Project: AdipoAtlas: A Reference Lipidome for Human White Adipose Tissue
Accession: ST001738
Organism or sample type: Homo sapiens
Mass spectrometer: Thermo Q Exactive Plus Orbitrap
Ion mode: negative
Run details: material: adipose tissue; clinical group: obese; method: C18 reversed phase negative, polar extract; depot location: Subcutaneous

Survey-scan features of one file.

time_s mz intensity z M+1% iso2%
697 438.874 4.6e4 - - -
699 134.865 1.0e6 - - -
699 436.877 1.3e5 - - -
699 234.761 9.9e4 - - -
699 510.881 1.2e5 - - -
699 513.253 6.6e4 - - -
699 234.912 5.2e4 - - -
699 215.868 4.7e4 - - -
699 236.759 3.8e4 - - -
700 374.906 1.9e5 - - -
700 300.902 1.5e5 - - -
700 572.852 9.5e4 - - -
700 168.836 3.8e4 - - -
701 298.887 5.1e4 - - -
701 378.918 9.7e5 1 8 -
701 362.941 3.4e5 - - -
701 442.894 1.6e5 - - -
701 504.864 1.3e5 - - -
701 666.842 4.3e4 - - -
702 294.953 3.0e5 - - -
702 368.889 2.0e5 - - -
702 370.887 7.5e4 - - -
702 311.934 5.4e4 - - -
702 228.903 4.8e4 - - -
702 404.882 3.5e4 - - -
702 216.937 6.6e4 - - -
706 288.936 1.2e5 - - -
706 646.856 5.1e4 - - -
708 390.892 1.1e5 - - -
708 462.880 7.0e4 - - -
708 604.872 6.0e4 - - -
708 401.925 5.4e4 - - -
708 469.913 4.3e4 - - -
708 446.906 5.7e5 - - -
708 514.893 4.6e5 - - -
708 520.910 3.0e5 - - -
708 588.898 1.9e5 1 15 -
708 650.868 1.7e5 1 15 -
708 576.864 1.5e5 - - -
708 718.856 9.5e4 1 14 -
708 656.885 9.0e4 - - -
708 561.289 5.5e4 1 33 35
708 571.318 5.4e4 1 31 -
708 594.854 4.6e4 - - -
708 512.878 4.3e4 - - -
708 708.826 3.8e4 - - -
709 724.872 4.8e4 - - -
709 780.826 4.2e4 - - -
709 134.865 1.2e6 - - -
709 424.912 7.8e4 - - -
710 566.903 5.5e4 - - -
710 447.909 5.2e4 - - -
710 304.914 2.2e5 1 8 -
711 489.391 7.6e5 1 25 4
711 582.881 2.8e5 - - -
711 498.397 2.2e5 - - -
711 540.388 1.3e5 1 32 -
711 644.851 9.7e4 - - -
711 492.899 7.3e4 - - -
711 536.884 7.2e4 - - -
711 712.839 6.8e4 - - -
711 364.938 5.7e4 - - -
711 786.843 5.3e4 - - -
711 118.102 3.5e4 - - -
711 913.583 3.0e5 1 67 -
711 426.395 2.6e5 - - -
711 508.876 1.9e5 - - -
711 586.378 1.4e5 1 34 -
711 468.897 9.0e4 - - -
711 497.401 6.9e4 - - -
712 264.934 4.7e4 - - -
712 472.418 7.3e4 1 42 -
712 499.400 6.7e4 - - -
712 516.426 3.6e4 - - -
713 427.398 7.9e4 - - -
713 472.378 3.7e4 - - -
713 430.928 9.8e4 - - -
714 542.364 7.7e4 - - -
714 656.825 3.6e4 - - -
715 176.923 3.8e4 - - -
715 134.865 1.1e6 - - -
715 498.916 8.0e4 1 15 -
715 598.855 6.9e4 - - -
715 472.419 6.1e4 - - -
715 216.937 5.4e4 - - -
715 453.926 4.9e4 - - -
716 440.889 2.2e5 - - -
716 384.875 8.7e4 - - -
716 396.891 5.3e4 - - -
717 515.897 4.6e4 - - -
718 134.866 5.4e5 - - -
719 520.849 6.6e4 - - -
719 493.336 8.3e4 - - -
719 560.886 5.9e4 - - -
719 173.926 5.2e4 - - -
719 363.941 4.4e4 - - -
719 463.896 3.7e4 - - -
720 216.937 6.0e4 - - -
721 494.339 3.7e4 - - -
723 978.595 3.8e4 1 57 -
724 915.599 4.3e5 1 57 20
724 961.605 2.3e5 1 66 21
724 951.576 1.3e5 1 66 30
724 762.540 5.7e4 - - -
724 239.949 3.6e4 - - -
725 444.891 5.8e4 - - -
726 166.924 9.5e4 - - -
732 505.332 8.7e4 1 40 -
732 204.124 4.3e4 - - -
733 310.283 4.1e4 - - -
733 187.942 5.8e4 - - -
733 602.210 3.6e4 - - -
734 516.427 2.4e5 1 34 7
734 506.398 1.1e5 1 32 29
734 293.176 7.4e4 1 20 -
734 482.213 7.2e4 1 25 -
734 156.981 7.1e4 - - -
734 466.235 5.6e4 - - -
734 418.247 4.7e4 - - -
734 533.417 4.4e4 - - -
734 651.461 4.0e4 - - -
734 116.928 2.8e5 - - -
734 160.935 2.3e5 - - -
734 398.248 3.9e4 - - -
735 309.280 1.7e5 - - -
736 159.939 6.6e4 - - -
736 481.209 6.8e4 - - -
736 413.222 6.0e4 - - -
736 117.919 3.6e4 - - -
737 284.267 4.5e5 1 17 -
737 283.264 3.9e5 - - -
737 414.225 6.5e4 1 24 -
737 351.252 5.3e4 - - -
737 550.200 6.5e4 1 22 -
737 160.974 3.7e4 - - -
738 618.188 7.5e4 1 29 -
738 352.255 5.9e4 - - -
738 617.184 5.7e4 - - -
738 549.197 5.5e4 - - -
738 652.465 5.3e4 - - -
738 465.232 4.5e4 - - -
738 686.175 3.9e4 - - -
738 417.244 3.8e4 - - -
738 113.926 3.6e4 - - -
738 265.148 4.3e4 - - -
741 412.192 4.0e4 - - -
741 413.196 4.3e4 - - -
742 545.226 1.1e5 1 33 -
743 158.975 9.0e5 - - -
746 458.879 7.4e4 - - -
747 462.880 6.4e4 - - -
752 712.839 5.3e4 - - -
752 850.553 4.0e4 1 46 -
754 955.594 1.1e5 1 66 -
754 444.891 5.8e4 - - -
754 265.951 5.6e4 - - -
754 401.925 5.3e4 - - -
754 506.861 4.3e4 - - -
754 646.856 4.2e4 - - -
754 440.889 2.1e5 1 9 -
754 718.855 8.7e4 - - -
754 656.885 8.4e4 - - -
754 296.890 7.3e4 - - -
754 520.849 6.4e4 - - -
754 515.897 4.4e4 - - -
754 380.863 3.8e4 - - -
754 498.847 3.8e4 - - -
755 234.761 8.8e4 - - -
755 486.416 6.5e4 1 33 -
755 724.872 4.0e4 - - -
755 666.842 3.9e4 - - -
755 650.868 1.5e5 - - -
755 469.913 4.1e4 - - -
756 394.892 8.1e4 - - -
756 438.874 5.1e4 - - -
756 215.868 3.8e4 - - -
756 243.953 3.7e4 - - -
756 521.913 3.5e4 - - -
756 572.851 8.9e4 - - -
757 588.837 5.0e4 - - -
757 364.877 3.8e4 - - -
757 284.925 4.8e4 - - -
758 376.903 6.8e4 - - -
758 640.839 5.9e4 - - -
758 510.881 1.2e5 1 12 31
758 232.764 1.2e5 - - -
758 786.843 4.5e4 - - -
758 236.759 3.6e4 - - -
759 504.864 1.4e5 - - -
759 436.877 1.4e5 - - -
759 957.610 1.3e5 1 67 26
759 312.875 4.8e4 - - -
759 583.884 3.8e4 - - -
760 526.866 5.8e4 - - -
760 228.903 5.0e4 - - -
760 170.833 4.6e4 - - -
760 304.914 2.1e5 - - -
760 216.937 6.6e4 - - -
760 566.903 6.0e4 - - -
760 656.825 3.7e4 - - -
